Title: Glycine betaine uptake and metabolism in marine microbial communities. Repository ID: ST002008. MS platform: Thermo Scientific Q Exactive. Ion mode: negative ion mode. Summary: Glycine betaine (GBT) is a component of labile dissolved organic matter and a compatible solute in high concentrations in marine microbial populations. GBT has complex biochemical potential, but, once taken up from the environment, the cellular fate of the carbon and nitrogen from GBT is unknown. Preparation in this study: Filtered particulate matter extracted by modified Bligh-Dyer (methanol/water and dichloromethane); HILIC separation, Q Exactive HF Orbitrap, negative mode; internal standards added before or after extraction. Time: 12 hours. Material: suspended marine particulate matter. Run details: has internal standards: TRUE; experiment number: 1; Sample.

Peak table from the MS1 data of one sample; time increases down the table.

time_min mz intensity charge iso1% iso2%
20.02 146.0713 2.8e5 - - -
20.02 96.0079 2.7e5 - - -
20.02 135.0301 2.6e5 - - -
20.02 113.0344 2.5e5 - - -
20.02 133.0396 2.4e5 - - -
20.02 84.0190 2.3e5 - - -
20.02 158.0461 2.1e5 - - -
20.02 193.0724 2.1e5 - - -
20.02 151.0615 2.0e5 - - -
20.02 174.0664 2.0e5 - - -
20.02 98.0347 2.0e5 - - -
20.02 88.0027 1.9e5 - - -
20.02 127.0501 1.8e5 - - -
20.02 184.0621 1.8e5 - - -
20.02 135.0553 1.6e5 - - -
20.02 165.0772 1.5e5 - - -
20.02 241.0842 1.3e5 - - -
20.03 61.0166 1.0e6 - - -
20.03 131.0352 9.8e5 - - -
20.03 107.0239 8.6e5 - - -
20.03 86.0235 7.3e5 - - -
20.03 130.0399 7.1e5 - - -
20.03 108.0191 6.7e5 - - -
20.03 157.0511 6.6e5 - - -
20.03 111.0552 5.9e5 - - -
20.03 121.0395 5.1e5 - - -
20.03 186.0778 4.8e5 - - -
20.03 111.0188 4.7e5 - - -
20.03 138.0661 4.7e5 - - -
20.03 93.0081 4.6e5 - - -
20.03 69.0081 4.4e5 - - -
20.03 137.0345 4.4e5 - - -
20.03 177.0773 4.0e5 - - -
20.03 187.0618 4.0e5 - - -
20.03 166.0613 3.7e5 - - -
20.03 178.0614 3.7e5 - - -
20.03 198.0778 3.6e5 - - -
20.03 160.0507 3.3e5 - - -
20.03 152.0456 3.2e5 - - -
20.03 173.0459 3.0e5 - - -
20.03 140.0455 2.9e5 - - -
20.03 139.0502 2.9e5 - - -
20.03 123.0188 2.8e5 - - -
20.03 146.0349 2.8e5 - - -
20.03 164.0456 2.7e5 - - -
20.03 191.0568 2.7e5 - - -
20.03 216.0885 2.2e5 - - -
20.03 161.0824 2.2e5 - - -
20.03 110.0234 1.4e5 - - -
20.03 154.0612 1.2e5 - - -
20.05 101.0344 1.9e5 - - -
20.05 185.0823 1.3e5 - - -
20.08 245.9134 1.2e5 - - -
20.11 249.9700 1.5e5 - - -
20.13 203.9283 8.0e4 - - -
20.14 60.9566 2.9e5 - - -
20.19 61.0044 3.2e5 - - -
20.19 61.0027 2.7e5 - - -
20.19 228.0887 2.0e5 - - -
20.19 200.0934 1.1e5 - - -
20.21 89.0231 1.0e5 - - -
20.22 61.0173 8.6e5 - - -
20.22 256.9109 1.1e5 - - -
20.22 138.0186 9.8e4 - - -
20.24 138.0661 3.8e5 - - -
20.24 89.0132 1.9e5 - - -
20.24 225.0889 1.8e5 - - -
20.24 104.0242 1.5e5 - - -
20.24 188.0571 1.5e5 - - -
20.24 174.0777 1.4e5 - - -
20.24 159.0303 1.2e5 - - -
20.24 129.0294 1.1e5 - - -
20.24 165.0185 1.0e5 - - -
20.24 146.0543 1.0e5 - - -
20.24 199.0617 9.5e4 - - -
20.24 85.0283 8.4e4 - - -
20.25 65.9971 5.8e5 - - -
20.25 76.0027 2.2e5 - - -
20.25 67.0289 2.2e5 - - -
20.25 117.0188 1.8e5 - - -
20.25 203.0934 1.6e5 - - -
20.25 84.0191 1.5e5 - - -
20.25 185.0824 1.5e5 - - -
20.25 138.0298 1.2e5 - - -
20.28 60.8695 6.8e5 - - -
20.28 60.9572 2.1e5 - - -
20.28 213.0886 1.3e5 - - -
20.28 151.0502 1.2e5 - - -
20.28 123.9009 1.0e5 - - -
20.30 286.8881 9.9e4 - - -
20.33 129.0546 8.5e4 - - -
20.35 80.9639 9.9e5 - - -
20.35 61.0269 3.1e5 - - -
20.35 98.0347 1.6e5 - - -
20.35 171.1381 1.1e5 - - -
20.36 132.9832 3.9e5 - - -
20.36 112.9980 1.5e5 - - -
20.36 61.0114 1.3e5 - - -
20.36 157.0114 9.9e4 - - -
20.39 280.9055 2.0e5 - - -
20.43 188.9536 2.5e5 - - -
20.43 119.0603 1.4e5 - - -
20.43 156.0557 1.2e5 - - -
20.43 204.0884 1.0e5 - - -
20.44 76.0027 3.6e5 - - -
20.44 94.0034 2.3e5 - - -
20.44 134.0713 2.2e5 - - -
20.44 179.0566 2.2e5 - - -
20.44 265.9101 1.6e5 - - -
20.44 112.0392 1.2e5 - - -
20.46 95.0238 8.6e5 - - -
20.46 107.0238 8.5e5 - - -
20.46 150.0662 8.3e5 - - -
20.46 120.0555 7.7e5 - - -
20.46 124.0505 7.7e5 - - -
20.46 110.0347 7.6e5 - - -
20.46 66.0085 7.3e5 - - -
20.46 108.0191 6.2e5 - - -
20.46 65.9972 6.2e5 - - -
20.46 175.0617 6.1e5 - - -
20.46 125.0344 5.7e5 - - -
20.46 111.0551 5.3e5 - - -
20.46 138.0662 5.1e5 - - -
20.46 97.0395 4.8e5 - - -
20.46 99.0188 4.6e5 - - -
20.46 76.9867 4.5e5 - - -
20.46 160.0507 3.7e5 - - -
20.46 69.0081 3.6e5 - - -
20.46 152.0455 3.5e5 - - -
20.46 113.0344 3.5e5 - - -
20.46 84.0191 3.2e5 - - -
20.46 114.0184 3.2e5 - - -
20.46 140.0454 2.7e5 - - -
20.46 139.0502 2.4e5 - - -
20.46 138.0298 2.4e5 - - -
20.46 94.0285 2.4e5 - - -
20.46 191.0568 2.3e5 - - -
20.46 161.0823 2.2e5 - - -
20.46 135.0302 2.2e5 - - -
20.46 191.0931 2.0e5 - - -
20.46 200.0937 1.9e5 - - -
20.46 193.0724 1.8e5 - - -
20.46 108.0554 1.7e5 - - -
20.46 227.8001 1.7e5 - - -
20.46 72.9918 1.7e5 - - -
20.46 160.0619 1.6e5 - - -
20.46 151.0503 1.5e5 - - -
20.46 207.0882 1.5e5 - - -
20.46 73.0156 1.5e5 - - -
20.46 147.0302 1.4e5 - - -
20.46 176.0457 1.4e5 - - -
20.46 92.0323 1.3e5 - - -
20.46 137.0457 1.2e5 - - -
20.46 203.0932 1.1e5 - - -
20.46 236.9147 1.0e5 - - -
20.47 146.0713 2.6e5 - - -
20.47 210.0780 1.7e5 - - -
20.47 205.0726 1.6e5 - - -
20.47 141.0003 1.2e5 - - -
20.47 158.0350 9.8e4 - - -
20.49 225.0891 1.5e5 - - -
20.49 164.0820 1.3e5 - - -
20.49 203.0568 1.2e5 - - -
20.49 174.0777 1.1e5 - - -
20.49 115.0289 1.1e5 - - -
20.50 60.8694 5.5e5 - - -
20.50 246.9297 1.5e5 - - -
20.50 107.0370 1.4e5 - - -
20.50 129.0910 1.1e5 - - -
20.54 61.0165 8.2e5 - - -
20.55 138.0186 1.3e5 - - -
20.55 96.9685 1.2e5 - - -
20.57 134.9808 1.9e5 - - -
20.57 214.9333 1.2e5 - - -
20.58 256.9109 1.5e5 - - -
20.58 295.8870 1.2e5 - - -
20.60 190.9742 1.6e5 - - -
20.60 244.9034 1.4e5 - - -
20.61 89.0133 1.7e5 - - -
20.61 304.9204 1.1e5 - - -
20.63 90.0085 5.0e5 - - -
20.63 135.0553 2.2e5 - - -
20.65 203.0567 1.5e5 - - -
20.71 140.0455 4.0e5 - - -
20.71 190.0727 3.5e5 - - -
20.71 152.0455 3.4e5 - - -
20.71 61.0051 1.9e5 - - -
20.71 133.0590 1.9e5 - - -
20.71 193.0724 1.8e5 - - -
20.73 118.0399 7.7e5 - - -
20.73 150.0663 7.5e5 - - -
20.73 133.0508 6.9e5 - - -
20.73 124.0505 6.1e5 - - -
20.73 107.0432 6.1e5 - - -
20.73 60.8695 5.4e5 - - -
20.73 111.0552 4.8e5 - - -
20.73 125.0345 4.7e5 - - -
20.73 110.0429 2.2e5 - - -
20.73 94.0035 2.1e5 - - -
20.73 191.0567 1.8e5 - - -
20.73 127.0501 1.7e5 - - -
20.73 165.0774 1.5e5 - - -
20.73 253.9025 1.5e5 - - -
20.73 61.0086 1.4e5 - - -
20.73 129.0295 9.6e4 - - -
20.74 82.0398 9.8e5 - - -
20.74 95.0238 9.2e5 - - -
20.74 108.0191 8.0e5 - - -
20.74 93.0082 7.3e5 - - -
20.74 90.0085 6.9e5 - - -
20.74 65.9971 6.4e5 - - -
20.74 69.0081 5.9e5 - - -
20.74 97.0395 5.6e5 - - -
20.74 149.0458 5.6e5 - - -
20.74 189.0775 5.6e5 - - -
20.74 202.0728 4.6e5 - - -
20.74 111.0188 4.4e5 - - -
20.74 161.0459 4.3e5 - - -
20.74 173.0460 4.0e5 - - -
20.74 116.0242 3.9e5 - - -
20.74 144.0556 3.7e5 - - -
20.74 76.0027 3.6e5 - - -
20.74 61.0269 3.5e5 - - -
20.74 216.0886 3.5e5 - - -
20.74 84.0191 3.5e5 - - -
20.74 160.0619 3.2e5 - - -
20.74 94.0285 2.9e5 - - -
20.74 61.0358 2.9e5 - - -
20.74 135.0301 2.8e5 - - -
20.74 67.0289 2.8e5 - - -
20.74 96.0555 2.7e5 - - -
20.74 184.0620 2.7e5 - - -
20.74 178.0614 2.5e5 - - -
20.74 120.0191 2.3e5 - - -
20.74 158.0463 2.2e5 - - -
20.74 117.0187 2.2e5 - - -
20.74 161.0823 2.2e5 - - -
20.74 73.0156 2.1e5 - - -
20.74 134.0713 2.1e5 - - -
20.74 151.0615 1.9e5 - - -
20.74 72.9918 1.9e5 - - -
20.74 84.0078 1.7e5 - - -
20.74 339.9042 1.4e5 - - -
20.74 110.0235 1.4e5 - - -
20.76 123.9009 1.4e5 - - -
20.77 61.0173 6.0e5 - - -
20.77 203.9284 1.3e5 - - -
20.77 248.9223 1.2e5 - - -
20.79 166.0534 8.2e4 - - -
20.79 102.0548 7.9e4 - - -
20.80 60.8694 5.0e5 - - -
20.80 89.0231 1.3e5 - - -
20.82 222.9144 1.8e5 - - -
20.84 148.9609 3.7e5 - - -
20.84 286.8882 9.5e4 - - -
20.85 61.0165 9.2e5 - - -
20.85 123.0552 7.2e5 - - -
20.85 228.0888 2.3e5 - - -
20.85 98.0347 1.6e5 - - -
20.85 188.0571 1.6e5 - - -
20.85 225.0888 1.1e5 - - -
20.90 80.0104 1.1e5 - - -
20.91 61.0358 2.9e5 - - -
20.91 141.0003 1.1e5 - - -
20.93 88.0027 1.5e5 - - -
20.95 134.9808 1.5e5 - - -
20.95 171.1382 1.3e5 - - -
20.95 112.9844 9.5e4 - - -
20.95 203.0934 8.6e4 - - -
20.96 227.7989 1.9e5 - - -
20.96 248.9224 1.2e5 - - -
20.96 147.0301 8.3e4 - - -
20.98 108.0191 5.4e5 - - -
20.98 158.0462 9.3e4 - - -
21.01 94.9918 2.6e5 - - -
21.01 60.9567 2.2e5 - - -
21.02 101.0232 1.3e5 - - -
21.02 247.9118 9.7e4 - - -
21.04 151.0502 1.3e5 - - -
21.06 107.0239 5.9e5 - - -
21.06 175.0617 5.2e5 - - -
21.06 138.0297 1.8e5 - - -
21.06 100.0028 1.4e5 - - -
21.06 114.9350 1.2e5 - - -
21.06 133.0590 1.2e5 - - -
21.06 286.8887 9.6e4 - - -
21.07 161.0459 3.1e5 - - -
21.07 139.0502 2.3e5 - - -
21.07 69.0081 2.1e5 - - -
21.07 134.0713 1.9e5 - - -
21.07 76.9867 1.9e5 - - -
21.07 135.0301 1.8e5 - - -
21.07 165.0772 1.8e5 - - -
21.07 108.0554 1.5e5 - - -
21.07 104.0242 1.3e5 - - -
21.07 203.0933 1.3e5 - - -
21.07 176.0457 1.2e5 - - -
21.07 177.0409 1.2e5 - - -
21.07 294.9053 1.1e5 - - -
21.07 168.0405 1.1e5 - - -
21.10 129.0295 1.1e5 - - -
21.10 133.9839 9.5e4 - - -
21.12 121.0395 4.5e5 - - -
21.12 149.0459 3.4e5 - - -
21.12 76.0027 3.0e5 - - -
21.12 135.0553 2.8e5 - - -
21.12 144.0556 2.5e5 - - -
21.12 198.0779 2.1e5 - - -
21.12 228.0887 1.9e5 - - -
21.12 179.0566 1.8e5 - - -
21.12 174.0665 1.7e5 - - -
21.12 98.0347 1.6e5 - - -
21.12 108.0385 1.6e5 - - -
21.12 188.0570 1.6e5 - - -
21.12 190.9742 1.5e5 - - -
21.12 185.0823 1.5e5 - - -
21.12 120.0191 1.5e5 - - -
21.12 146.0543 1.4e5 - - -
21.12 164.0819 7.6e4 - - -
21.13 67.0289 2.6e5 - - -
21.13 94.0285 1.4e5 - - -
21.13 89.0231 1.3e5 - - -
21.15 60.9818 9.1e5 - - -
21.15 217.0726 1.2e5 - - -
21.18 256.9109 1.9e5 - - -
21.18 162.9591 1.1e5 - - -
21.18 137.0456 8.8e4 - - -
21.20 60.8695 5.7e5 - - -
21.20 213.0728 1.5e5 - - -
21.20 214.9330 9.7e4 - - -
21.23 203.9282 1.2e5 - - -
21.24 129.0910 1.5e5 - - -
21.24 339.9042 1.2e5 - - -
21.24 338.8963 1.0e5 - - -
21.24 89.0231 1.0e5 - - -
21.24 237.0889 6.2e4 - - -
21.26 165.0184 1.2e5 - - -
21.28 227.7957 1.9e5 - - -
21.28 96.9685 1.5e5 - - -
21.28 253.9026 1.3e5 - - -
21.29 117.0182 1.1e5 - - -
21.29 110.0234 8.7e4 - - -
21.31 133.9839 1.1e5 - - -
21.32 213.0726 1.4e5 - - -
21.32 266.9088 1.3e5 - - -
21.32 112.0392 1.2e5 - - -
21.34 60.8695 6.0e5 - - -
21.34 61.0173 5.7e5 - - -
21.34 61.0270 3.0e5 - - -
21.36 61.0167 8.0e5 - - -
21.36 114.9351 1.2e5 - - -
21.37 76.9687 1.1e5 - - -
21.39 214.9332 1.1e5 - - -
21.40 256.9108 1.0e5 - - -
21.42 66.0085 7.9e5 - - -
21.42 120.0555 7.0e5 - - -
21.42 228.0886 1.9e5 - - -
21.42 191.0932 1.6e5 - - -
21.42 104.0241 1.4e5 - - -
21.42 133.0590 1.4e5 - - -
21.42 244.9032 1.2e5 - - -
21.42 156.0557 7.6e4 - - -
21.45 213.0878 7.9e4 - - -
21.47 147.0666 3.8e5 - - -
21.47 246.9296 1.7e5 - - -
21.47 249.9701 1.4e5 - - -
21.47 183.0667 1.1e5 - - -
21.47 102.0548 8.8e4 - - -
21.48 227.7947 2.0e5 - - -
21.50 60.9739 1.4e5 - - -
21.50 134.9807 1.1e5 - - -
